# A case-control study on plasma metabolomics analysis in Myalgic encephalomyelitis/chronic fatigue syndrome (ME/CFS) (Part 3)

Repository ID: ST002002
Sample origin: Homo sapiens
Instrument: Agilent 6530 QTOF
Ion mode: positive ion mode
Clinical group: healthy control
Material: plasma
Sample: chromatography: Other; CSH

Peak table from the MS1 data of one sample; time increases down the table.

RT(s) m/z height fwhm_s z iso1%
6 281.246 2.6e3 3 - -
7 125.091 6.9e3 9 - -
7 258.098 5.3e3 6 - -
7 270.019 2.6e3 11 - -
8 301.144 5.9e3 17 - -
8 350.290 6.4e3 6 - -
8 272.264 4.1e3 5 - -
9 205.188 3.0e3 12 - -
9 383.324 2.5e3 2 - -
9 206.089 2.5e3 3 - -
9 299.256 2.4e3 5 - -
9 237.170 2.3e3 6 - -
10 173.077 2.7e3 3 - -
11 258.102 5.3e3 5 - -
11 138.126 4.5e3 3 - -
11 214.098 3.0e3 3 - -
12 222.117 3.1e3 19 - -
13 256.173 2.7e3 6 - -
14 214.089 3.6e3 2 - -
14 253.230 3.2e3 4 - -
14 140.078 3.3e3 4 - -
14 130.102 2.6e3 4 - -
14 231.136 2.6e3 6 - -
14 168.116 2.3e3 5 - -
16 270.023 3.4e3 4 - -
17 258.098 6.0e3 11 - -
17 272.260 4.7e3 12 - -
17 239.147 3.3e3 4 - -
17 162.114 2.9e3 7 - -
17 300.285 6.4e3 3 1 34
17 139.122 3.1e3 4 - -
18 125.089 6.6e3 3 - -
19 522.882 2.7e3 4 - -
19 224.127 3.3e3 8 - -
19 162.118 3.0e3 6 - -
19 136.075 2.9e3 3 - -
20 189.061 2.8e3 4 - -
20 302.146 2.8e3 8 - -
21 217.109 2.5e3 6 - -
21 241.219 2.9e3 5 - -
21 152.053 2.8e3 7 - -
23 338.093 2.6e3 9 - -
23 208.118 2.5e3 5 - -
23 167.015 3.1e3 10 - -
24 246.238 2.9e3 2 - -
25 270.021 3.7e3 6 - -
25 205.190 2.6e3 4 - -
26 206.094 2.6e3 4 - -
26 546.917 2.4e3 11 - -
26 258.102 7.5e3 15 - -
26 227.126 6.9e3 2 - -
26 239.221 6.7e3 3 - -
26 159.029 5.3e3 3 - -
27 166.096 1.0e4 4 - -
27 178.123 6.7e3 5 - -
27 150.108 6.4e3 7 - -
27 204.124 6.4e3 3 - -
27 201.168 6.1e3 2 - -
27 163.111 4.7e3 2 - -
27 167.105 4.3e3 5 - -
27 276.194 4.1e3 11 - -
27 120.092 3.7e3 7 - -
27 522.877 2.9e3 12 - -
27 352.245 2.6e3 5 - -
27 550.630 2.4e3 3 - -
27 189.053 9.9e3 2 - -
27 202.178 6.5e3 2 - -
27 134.117 6.0e3 2 - -
27 476.307 5.5e3 4 - -
27 130.101 4.6e3 7 - -
27 305.158 4.3e3 2 - -
27 520.331 4.0e3 3 1 34
27 158.152 3.8e3 2 - -
28 139.052 9.3e3 3 - -
28 388.253 7.8e3 3 - -
28 432.278 7.1e3 4 - -
28 231.132 5.8e3 3 - -
28 272.264 3.7e3 7 - -
28 564.360 2.4e3 3 - -
28 327.199 2.3e3 2 - -
28 344.225 1.0e4 4 - -
28 283.170 5.8e3 3 - -
29 165.112 1.1e4 4 - -
29 209.137 1.1e4 2 - -
29 229.153 1.0e4 3 - -
29 188.126 9.0e3 3 - -
29 128.143 7.1e3 2 - -
29 177.113 3.6e3 5 - -
29 136.108 2.8e3 4 - -
29 338.090 2.6e3 4 - -
29 223.152 1.2e4 1 - -
29 178.127 7.4e3 2 - -
29 179.125 6.7e3 2 - -
29 164.113 3.1e3 2 - -
30 172.132 6.5e3 2 - -
30 185.122 3.2e3 4 - -
30 291.189 2.5e3 3 - -
30 286.204 9.0e3 2 - -
30 166.099 7.9e3 104 - -
30 237.168 7.3e3 3 - -
30 294.188 6.7e3 3 - -
30 169.123 5.0e3 4 - -
30 206.135 3.3e3 3 - -
31 214.089 4.5e3 15 - -
31 140.079 3.6e3 3 - -
31 317.279 3.3e3 3 - -
31 453.231 2.5e3 13 - -
31 249.157 2.4e3 4 - -
32 232.169 6.1e3 2 - -
32 252.182 5.3e3 3 - -
32 167.100 3.8e3 5 - -
32 390.285 2.8e3 4 - -
32 236.167 1.1e4 59 - -
32 235.153 8.7e3 2 - -
32 178.121 6.7e3 17 - -
33 266.172 1.2e4 2 - -
33 306.192 6.0e3 3 - -
33 138.125 5.4e3 16 - -
33 205.185 3.9e3 7 - -
33 183.117 2.5e3 3 - -
33 331.294 1.2e4 2 - -
33 163.132 1.1e4 2 - -
33 276.199 3.6e3 5 - -
33 246.235 3.2e3 6 - -
34 214.181 9.3e3 4 - -
34 136.070 3.1e3 3 - -
34 146.071 2.4e3 4 - -
34 213.188 7.3e3 7 - -
35 227.202 7.5e3 7 - -
35 125.089 6.1e3 8 - -
35 336.201 4.1e3 3 - -
35 308.207 3.7e3 7 - -
35 234.112 9.1e3 2 - -
35 419.213 3.6e3 2 - -
35 130.102 2.9e3 4 - -
36 272.240 1.1e4 2 - -
36 418.203 1.0e4 2 - -
36 432.223 1.0e4 2 - -
36 331.099 9.8e3 2 1 28
36 298.201 7.2e3 3 - -
36 123.084 2.4e3 8 - -
36 232.153 6.3e3 3 - -
36 152.049 3.8e3 10 - -
37 227.205 8.5e3 4 - -
37 283.180 7.0e3 5 - -
37 391.281 4.1e3 6 - -
37 140.074 2.5e3 4 - -
37 292.175 7.2e3 2 - -
37 212.194 2.8e3 4 - -
37 240.220 2.4e3 4 - -
38 301.073 9.0e3 2 - -
38 135.084 4.4e3 20 - -
38 380.278 3.5e3 13 - -
38 279.092 6.5e3 2 - -
38 350.279 6.0e3 3 - -
38 214.092 4.3e3 17 - -
38 139.121 3.4e3 9 - -
38 144.111 2.7e3 5 - -
39 226.208 3.3e3 4 - -
39 192.131 2.4e3 3 - -
39 287.085 5.0e3 2 - -
39 257.169 4.6e3 4 - -
39 167.013 3.7e3 15 - -
40 225.129 5.2e3 2 - -
41 125.094 7.0e3 6 - -
41 379.238 2.3e3 9 - -
41 323.197 5.9e3 34 - -
41 125.986 5.3e3 27 - -
41 242.121 5.1e3 25 - -
41 340.249 3.5e3 7 - -
41 228.105 3.5e3 5 - -
41 206.097 2.7e3 4 - -
41 367.264 2.3e3 5 - -
42 301.144 5.4e3 3 - -
42 312.298 3.9e3 2 - -
42 342.264 6.2e3 5 - -
42 163.101 2.6e3 7 - -
43 230.139 9.6e3 131 - -
43 239.148 3.6e3 18 - -
43 207.147 2.9e3 5 - -
44 205.087 1.1e4 51 - -
44 255.231 4.1e3 3 - -
44 222.114 3.1e3 16 - -
44 302.208 2.9e3 8 - -
45 146.980 5.1e3 14 - -
45 139.117 3.5e3 2 - -
46 356.280 8.2e3 3 1 38
46 212.187 3.3e3 2 - -
46 320.130 2.9e3 2 - -
47 549.927 4.5e3 9 1 45
47 241.219 3.2e3 9 - -
47 345.288 2.9e3 2 - -
47 400.327 2.8e3 3 - -
47 344.281 9.9e3 2 - -
47 363.262 7.6e3 2 1 33
47 255.233 3.3e3 4 - -
47 167.016 3.1e3 6 - -
48 270.203 2.9e3 7 - -
48 208.119 2.5e3 18 - -
48 138.125 4.4e3 5 - -
49 227.204 9.6e3 18 - -
49 200.075 6.0e3 133 - -
49 162.117 3.2e3 3 - -
50 125.092 6.4e3 2 - -
50 301.144 5.0e3 3 - -
50 228.266 3.1e3 2 - -
50 189.060 2.6e3 8 - -
50 231.146 2.5e3 6 - -
51 212.193 3.3e3 7 - -
52 178.119 5.4e3 5 - -
52 330.335 2.4e3 9 - -
53 270.205 2.9e3 7 - -
53 243.128 2.6e3 4 - -
53 258.101 5.8e3 5 - -
53 301.149 5.2e3 3 - -
53 383.326 3.3e3 15 - -
54 271.224 2.6e3 7 - -
54 140.077 2.4e3 4 - -
54 280.162 6.2e3 14 - -
54 370.296 5.4e3 4 - -
54 332.276 3.0e3 5 - -
54 380.279 2.9e3 15 - -
55 303.309 5.3e3 4 - -
55 151.096 4.7e3 26 - -
55 270.023 3.0e3 14 - -
56 323.194 6.1e3 5 - -
56 350.298 5.9e3 3 - -
56 138.125 4.0e3 6 - -
56 212.189 4.0e3 3 - -
56 228.102 3.0e3 3 - -
57 253.230 3.3e3 8 - -
57 214.089 3.2e3 5 - -
59 226.210 4.4e3 19 - -
59 136.068 3.4e3 6 - -
59 130.101 2.9e3 5 - -
59 338.091 2.6e3 11 - -
60 167.098 3.4e3 6 - -
60 379.239 2.3e3 13 - -
61 300.287 1.1e4 6 - -
61 219.204 2.8e3 7 - -
61 518.323 4.3e3 7 1 44
61 167.018 2.9e3 6 - -
61 189.059 2.6e3 3 - -
61 205.189 2.6e3 7 - -
61 302.145 2.4e3 7 - -
62 165.113 4.7e3 17 - -
62 783.494 2.8e3 10 - -
62 316.231 7.1e3 3 - -
62 283.260 4.0e3 29 - -
63 561.951 3.7e3 6 - -
63 228.108 3.3e3 10 - -
63 367.264 2.4e3 13 - -
63 270.208 4.0e3 5 - -
63 228.103 2.7e3 7 - -
64 178.121 6.8e3 119 - -
64 246.242 4.0e3 2 - -
64 283.181 3.8e3 5 - -
64 239.147 3.0e3 4 - -
64 224.125 2.9e3 5 - -
64 211.124 2.4e3 3 - -
64 162.117 3.9e3 8 - -
64 308.209 2.4e3 4 - -
65 250.987 6.6e3 34 - -
65 350.301 6.5e3 5 - -
65 255.231 4.7e3 15 - -
66 523.494 2.6e3 3 - -
66 509.475 5.0e3 2 - -
66 146.065 2.4e3 11 - -
67 354.277 6.0e3 2 - -
67 482.328 3.9e3 5 - -
67 136.071 2.6e3 7 - -
67 125.087 6.3e3 7 - -
67 272.261 4.6e3 8 - -
67 380.277 2.8e3 13 - -
68 276.199 3.6e3 8 - -
68 228.208 2.5e3 4 - -
68 547.922 3.6e3 6 - -
69 239.150 5.1e3 11 - -
69 167.013 3.7e3 10 - -
69 145.082 2.8e3 5 - -
70 125.093 6.3e3 8 - -
70 253.235 3.5e3 7 - -
70 246.241 2.5e3 4 - -
70 226.209 5.6e3 12 - -
70 276.196 3.8e3 13 - -
70 228.204 2.8e3 2 - -
70 214.196 2.4e3 3 - -
71 526.291 4.0e3 3 - -
71 272.147 2.4e3 8 - -
72 136.065 2.8e3 4 - -
72 371.247 8.2e3 3 - -
72 242.121 5.8e3 22 - -
72 226.213 5.2e3 5 - -
72 138.125 4.6e3 23 - -
72 135.082 4.1e3 36 - -
73 547.341 3.5e3 5 - -
73 633.229 6.4e3 3 1 42
73 258.099 5.9e3 30 - -
73 566.324 3.3e3 4 - -
73 570.351 2.8e3 4 - -
73 328.286 2.6e3 2 - -
73 259.102 2.5e3 8 - -
74 628.344 4.5e3 3 - -
74 120.091 2.8e3 9 - -
74 538.457 5.9e3 2 - -
74 502.297 5.6e3 3 - -
74 176.133 2.4e3 3 - -
75 542.321 1.0e4 2 - -
75 609.226 1.0e4 3 1 34
75 205.189 4.1e3 4 - -
75 705.159 4.0e3 3 - -
75 703.164 3.8e3 3 - -
75 253.235 3.6e3 5 - -
75 338.092 3.0e3 3 - -
75 237.173 2.7e3 5 - -
75 600.287 2.6e3 3 - -
75 224.127 2.4e3 3 - -
75 241.219 4.9e3 32 - -
75 626.299 3.7e3 3 1 29
75 222.114 3.0e3 11 - -
75 246.238 2.8e3 5 - -
76 162.118 3.8e3 15 - -
76 425.197 1.0e4 61 - -
76 478.291 6.3e3 3 1 36
76 135.083 4.3e3 6 - -
77 151.093 3.8e3 4 - -
77 167.104 2.9e3 4 - -
77 367.269 2.5e3 17 - -
77 664.463 7.1e3 2 - -
77 231.141 2.4e3 4 - -
77 219.202 2.4e3 3 - -
77 120.087 2.4e3 4 - -
78 576.411 7.5e3 2 - -
78 620.438 7.0e3 3 1 36
78 217.106 2.4e3 4 - -
78 532.384 7.5e3 4 1 33
78 264.252 7.5e3 2 - -
78 488.359 7.0e3 2 - -
78 291.253 6.2e3 2 - -
78 146.978 3.1e3 5 - -
79 570.353 8.2e3 4 1 28
79 308.277 7.9e3 2 - -
79 125.090 6.9e3 9 - -
79 444.334 4.7e3 3 - -
79 430.320 4.5e3 2 - -
79 139.058 2.6e3 5 - -
80 350.292 5.7e3 5 - -
80 281.242 2.9e3 3 - -
80 783.497 2.5e3 27 1 63
81 281.163 8.7e3 4 - -
81 546.355 6.2e3 4 1 42
81 228.204 3.3e3 3 - -
81 508.337 3.8e3 4 - -
82 621.205 4.8e3 3 1 39
82 518.324 3.8e3 3 - -
82 488.275 3.2e3 3 - -
82 499.341 2.6e3 3 - -
82 167.011 2.6e3 5 - -
83 585.230 6.6e3 3 1 34
83 372.347 3.3e3 2 - -
83 144.174 3.6e3 30 - -
83 136.071 3.0e3 3 - -
83 228.111 2.9e3 6 - -
83 228.209 2.4e3 11 - -
84 253.236 4.0e3 8 - -
84 338.092 3.1e3 10 - -
84 239.148 4.5e3 16 - -
84 453.230 2.6e3 9 - -
84 399.356 2.5e3 2 - -
85 425.346 5.2e3 2 - -
85 255.232 4.5e3 32 - -
85 139.122 4.2e3 23 - -
85 367.263 2.5e3 5 - -
85 424.342 1.1e4 3 - -
85 439.213 8.6e3 61 1 20
85 350.302 7.0e3 5 - -
85 348.307 2.9e3 3 - -
86 138.122 3.5e3 5 - -
86 168.121 2.5e3 3 - -
86 748.035 2.3e3 3 - -
86 250.987 4.9e3 13 - -
87 138.127 4.1e3 5 - -
87 246.242 3.1e3 13 - -
88 253.234 3.4e3 6 - -
88 586.229 2.9e3 3 - -
88 267.248 2.5e3 7 - -
88 303.307 7.7e3 53 - -
88 152.050 3.7e3 7 - -
88 218.122 3.3e3 19 - -
88 570.357 2.7e3 3 - -
88 146.151 2.6e3 12 - -
89 602.297 5.4e3 5 - -
89 555.391 8.7e3 4 1 38
89 151.095 5.6e3 22 - -
89 576.279 5.2e3 3 1 32
89 205.189 4.3e3 8 - -
89 1041.687 3.5e3 2 - -
89 559.951 2.7e3 15 - -
90 1487.004 8.7e3 2 1 98
90 1055.643 8.2e3 2 1 60
